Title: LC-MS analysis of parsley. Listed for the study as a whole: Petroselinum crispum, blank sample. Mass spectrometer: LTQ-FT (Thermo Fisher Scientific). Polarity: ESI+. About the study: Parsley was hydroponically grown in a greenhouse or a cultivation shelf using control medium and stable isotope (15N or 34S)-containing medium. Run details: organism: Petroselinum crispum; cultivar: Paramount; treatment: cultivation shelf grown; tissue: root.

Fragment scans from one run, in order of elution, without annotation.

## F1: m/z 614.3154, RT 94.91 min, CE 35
(595.520,999)
(596.445,761)
(553.452,472)
(567.574,335)
(597.447,200)
(461.401,163)
(294.843,156)
(556.503,153)
(409.214,151)
(444.262,137)
(513.479,134)
(357.085,130)
(568.548,128)
(358.116,128)
(365.405,119)
(406.957,119)
(500.814,117)
(551.162,116)

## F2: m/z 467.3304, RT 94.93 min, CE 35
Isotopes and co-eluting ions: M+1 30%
(449.394,999)
(383.320,897)
(369.413,863)
(439.441,637)
(368.311,538)
(355.355,515)
(341.310,405)
(271.255,390)
(382.313,342)
(257.122,290)
(397.337,289)
(285.183,271)
(243.104,256)
(339.353,226)
(327.376,218)
(448.455,212)
(367.381,210)
(425.460,209)

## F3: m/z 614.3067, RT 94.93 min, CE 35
(595.533,999)
(596.527,849)
(486.513,242)
(567.537,233)
(597.493,223)
(441.276,220)
(553.513,195)
(284.346,182)
(357.210,171)
(569.653,169)
(583.785,164)
(469.195,156)
(604.500,151)
(502.228,149)
(509.170,149)
(551.548,144)
(554.516,143)
(365.295,141)

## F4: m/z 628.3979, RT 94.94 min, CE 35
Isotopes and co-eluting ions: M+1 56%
(568.391,999)
(569.458,574)
(526.498,416)
(586.369,414)
(611.492,398)
(508.361,273)
(610.563,221)
(587.440,215)
(527.489,213)
(509.484,145)
(555.499,83)
(597.567,82)
(571.529,65)
(308.854,63)
(425.361,63)
(485.537,62)
(490.500,59)
(467.488,57)

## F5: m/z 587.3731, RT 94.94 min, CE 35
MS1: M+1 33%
(527.414,999)
(526.493,715)
(485.500,675)
(568.385,651)
(569.420,558)
(545.623,514)
(559.607,377)
(467.440,344)
(544.418,292)
(551.301,224)
(484.829,166)
(499.464,163)
(353.357,111)
(508.515,111)
(570.616,104)
(558.884,99)
(271.070,93)
(529.490,87)

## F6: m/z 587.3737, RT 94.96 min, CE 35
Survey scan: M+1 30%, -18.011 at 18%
(527.428,999)
(526.485,962)
(485.477,897)
(569.484,891)
(568.714,623)
(545.468,463)
(467.418,402)
(544.587,355)
(559.568,269)
(503.205,208)
(499.424,198)
(457.330,166)
(570.385,136)
(379.205,134)
(510.620,122)
(558.717,121)
(508.740,120)
(333.302,119)

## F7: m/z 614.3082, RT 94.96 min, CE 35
(595.378,999)
(596.623,581)
(553.496,290)
(525.472,270)
(567.474,261)
(357.189,220)
(596.017,217)
(569.453,197)
(577.876,165)
(582.483,155)
(425.403,146)
(597.583,138)
(483.359,133)
(453.388,133)
(499.538,129)
(408.193,117)
(325.206,117)
(540.377,115)

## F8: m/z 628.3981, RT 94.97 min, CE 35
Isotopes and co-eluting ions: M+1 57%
(568.284,999)
(586.385,474)
(569.429,396)
(611.518,338)
(526.573,322)
(508.480,242)
(610.475,200)
(527.447,191)
(587.486,158)
(509.385,139)
(612.360,84)
(499.493,75)
(583.400,71)
(600.340,55)
(467.451,51)
(424.382,49)
(555.337,47)
(571.918,46)

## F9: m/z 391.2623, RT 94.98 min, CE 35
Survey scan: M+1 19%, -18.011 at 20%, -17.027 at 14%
(373.282,999)
(277.245,164)
(275.209,59)
(345.379,24)

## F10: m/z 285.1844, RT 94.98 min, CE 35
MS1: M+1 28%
(159.040,999)
(266.217,972)
(256.195,915)
(267.202,779)
(187.149,720)
(186.089,594)
(157.050,578)
(243.165,524)
(257.215,502)
(185.085,384)
(199.136,320)
(200.178,295)
(184.109,284)
(158.171,254)
(131.060,245)
(168.075,192)
(182.080,188)
(156.014,174)

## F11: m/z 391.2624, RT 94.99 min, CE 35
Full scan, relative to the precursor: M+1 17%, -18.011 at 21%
(373.316,999)
(277.154,153)
(275.261,54)
(345.399,25)

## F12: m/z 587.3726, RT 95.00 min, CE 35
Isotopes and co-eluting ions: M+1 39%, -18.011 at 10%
(527.552,999)
(569.431,757)
(485.433,717)
(526.605,702)
(559.629,437)
(545.387,386)
(568.492,344)
(467.498,292)
(499.427,192)
(544.350,134)
(449.513,128)
(525.855,125)
(570.375,118)
(457.545,103)
(558.618,97)
(471.206,94)
(503.384,92)
(524.453,92)

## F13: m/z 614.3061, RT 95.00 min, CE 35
(595.573,999)
(596.521,759)
(553.634,452)
(597.422,344)
(567.552,277)
(529.324,233)
(583.519,216)
(579.357,170)
(577.301,169)
(489.485,153)
(371.212,152)
(578.368,148)
(571.408,143)
(358.129,142)
(585.427,142)
(284.286,138)
(281.080,137)
(307.188,136)

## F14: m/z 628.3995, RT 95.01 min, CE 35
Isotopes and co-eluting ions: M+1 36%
(568.384,999)
(569.473,609)
(586.536,353)
(526.548,309)
(610.636,301)
(508.458,258)
(611.469,254)
(587.485,195)
(527.518,133)
(585.818,126)
(593.252,114)
(509.418,106)
(597.307,66)
(467.432,59)
(570.304,58)
(555.202,56)
(498.523,55)
(567.241,54)

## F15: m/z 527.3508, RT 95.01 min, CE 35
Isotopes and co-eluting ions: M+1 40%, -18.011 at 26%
(467.363,999)
(468.415,663)
(485.451,528)
(486.448,317)
(509.507,169)
(510.400,164)
(383.346,117)
(369.361,92)
(382.408,76)
(499.478,73)
(484.591,67)
(384.400,62)
(341.319,60)
(500.528,59)
(429.374,58)
(285.227,58)
(401.414,55)
(454.415,52)

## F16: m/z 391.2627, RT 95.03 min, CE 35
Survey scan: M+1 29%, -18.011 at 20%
(373.305,999)
(277.219,149)
(275.199,66)
(345.389,22)

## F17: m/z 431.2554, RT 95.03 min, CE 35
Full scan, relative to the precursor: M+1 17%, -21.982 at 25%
(413.282,999)
(412.329,500)
(343.160,380)
(375.301,327)
(317.178,285)
(332.370,226)
(389.438,204)
(311.370,187)
(397.420,185)
(385.280,171)
(340.850,168)
(373.325,150)
(357.154,146)
(245.255,136)
(283.281,133)
(388.408,122)
(302.256,120)
(345.314,120)

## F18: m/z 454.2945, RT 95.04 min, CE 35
(422.289,999)
(380.315,489)
(225.134,324)
(391.261,322)
(421.331,286)
(253.100,273)
(207.173,242)
(202.185,220)
(436.277,207)
(343.223,165)
(227.118,164)
(311.254,156)
(435.296,149)
(313.272,147)
(270.142,109)
(209.073,102)
(394.325,88)
(252.212,87)

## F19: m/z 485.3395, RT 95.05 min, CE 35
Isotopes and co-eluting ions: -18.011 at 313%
(454.224,999)
(467.399,698)
(457.479,403)
(387.388,242)
(359.377,235)
(466.564,170)
(345.342,156)
(373.432,150)
(439.273,136)
(357.382,127)
(443.411,124)
(341.395,115)
(361.246,111)
(369.401,111)
(315.381,110)
(429.436,106)
(386.410,104)
(383.298,101)

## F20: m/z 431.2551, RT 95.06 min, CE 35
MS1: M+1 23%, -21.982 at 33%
(413.336,999)
(343.176,437)
(375.372,336)
(317.214,289)
(371.397,207)
(399.232,184)
(331.282,169)
(271.022,149)
(315.139,120)
(359.338,115)
(342.243,110)
(382.293,109)
(370.315,105)
(406.414,97)
(374.326,97)
(395.356,96)
(302.921,95)
(363.133,91)

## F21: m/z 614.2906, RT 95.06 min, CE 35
(596.558,999)
(595.522,936)
(567.943,433)
(553.548,420)
(393.342,228)
(358.168,212)
(441.401,174)
(546.379,168)
(578.538,158)
(465.378,157)
(410.102,157)
(325.219,155)
(283.180,153)
(581.181,147)
(597.555,142)
(556.523,136)
(582.369,134)
(452.931,132)

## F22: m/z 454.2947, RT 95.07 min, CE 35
(422.344,999)
(380.270,411)
(225.152,316)
(253.222,306)
(391.276,269)
(207.167,243)
(202.180,212)
(436.308,167)
(435.346,159)
(227.156,141)
(311.207,123)
(209.190,109)
(211.201,79)
(394.285,73)
(312.220,68)
(313.265,67)
(344.299,63)
(343.249,62)

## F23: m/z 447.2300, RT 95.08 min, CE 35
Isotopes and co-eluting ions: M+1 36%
(429.382,999)
(428.527,508)
(431.112,288)
(389.397,250)
(359.335,213)
(418.955,205)
(343.183,180)
(401.447,161)
(411.482,140)
(387.380,135)
(239.218,120)
(349.065,117)
(427.510,116)
(373.191,96)
(405.700,92)
(357.320,90)
(415.391,89)
(319.135,87)

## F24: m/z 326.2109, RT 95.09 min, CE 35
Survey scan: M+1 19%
(198.062,999)
(284.242,612)
(308.276,575)
(283.248,504)
(298.263,202)
(226.148,189)
(227.108,181)
(266.221,178)
(240.215,163)
(184.088,121)
(182.083,109)
(212.097,101)
(268.229,95)
(282.350,91)
(228.108,88)
(210.123,70)
(199.073,68)
(241.210,64)

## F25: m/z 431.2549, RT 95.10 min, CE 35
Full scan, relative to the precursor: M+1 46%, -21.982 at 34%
(413.341,999)
(375.219,486)
(317.184,399)
(343.113,355)
(412.267,216)
(403.291,214)
(181.114,193)
(315.164,163)
(319.212,140)
(406.781,137)
(336.209,129)
(270.986,129)
(345.286,123)
(277.228,122)
(342.057,120)
(341.240,117)
(385.237,109)
(168.994,106)

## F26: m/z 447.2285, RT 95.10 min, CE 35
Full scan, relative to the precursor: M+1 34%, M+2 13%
(429.429,999)
(428.435,521)
(431.076,318)
(389.420,310)
(401.363,194)
(419.421,170)
(411.056,157)
(430.230,133)
(415.041,132)
(403.449,122)
(339.189,117)
(359.371,109)
(397.333,102)
(400.449,92)
(377.076,85)
(418.715,79)
(375.012,79)
(197.221,78)

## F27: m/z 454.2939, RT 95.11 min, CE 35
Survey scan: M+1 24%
(422.317,999)
(380.230,423)
(253.195,373)
(225.199,298)
(421.463,268)
(202.217,243)
(391.231,232)
(207.124,214)
(435.349,176)
(227.054,172)
(436.293,135)
(209.198,96)
(311.173,83)
(313.262,79)
(252.293,76)
(270.261,72)
(394.358,66)
(344.371,64)

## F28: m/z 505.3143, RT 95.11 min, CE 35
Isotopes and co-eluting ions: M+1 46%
(177.009,999)
(487.426,97)
(145.041,69)
(447.427,45)
(251.199,43)
(431.415,41)
(445.426,30)
(486.491,25)

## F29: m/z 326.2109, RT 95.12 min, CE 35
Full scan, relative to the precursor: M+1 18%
(198.042,999)
(284.233,563)
(308.253,548)
(283.223,442)
(240.198,202)
(298.279,183)
(226.147,182)
(266.275,157)
(227.094,154)
(268.211,112)
(182.139,101)
(212.100,82)
(184.043,81)
(228.133,78)
(210.109,67)
(254.143,63)
(199.148,56)
(242.232,49)

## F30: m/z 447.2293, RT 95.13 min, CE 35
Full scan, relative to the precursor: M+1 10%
(429.356,999)
(428.428,529)
(431.280,250)
(389.419,195)
(387.437,171)
(414.471,157)
(359.371,148)
(411.212,147)
(373.156,128)
(419.366,127)
(430.285,121)
(385.286,101)
(337.119,95)
(265.100,88)
(361.964,88)
(287.294,78)
(378.963,68)
(251.290,66)
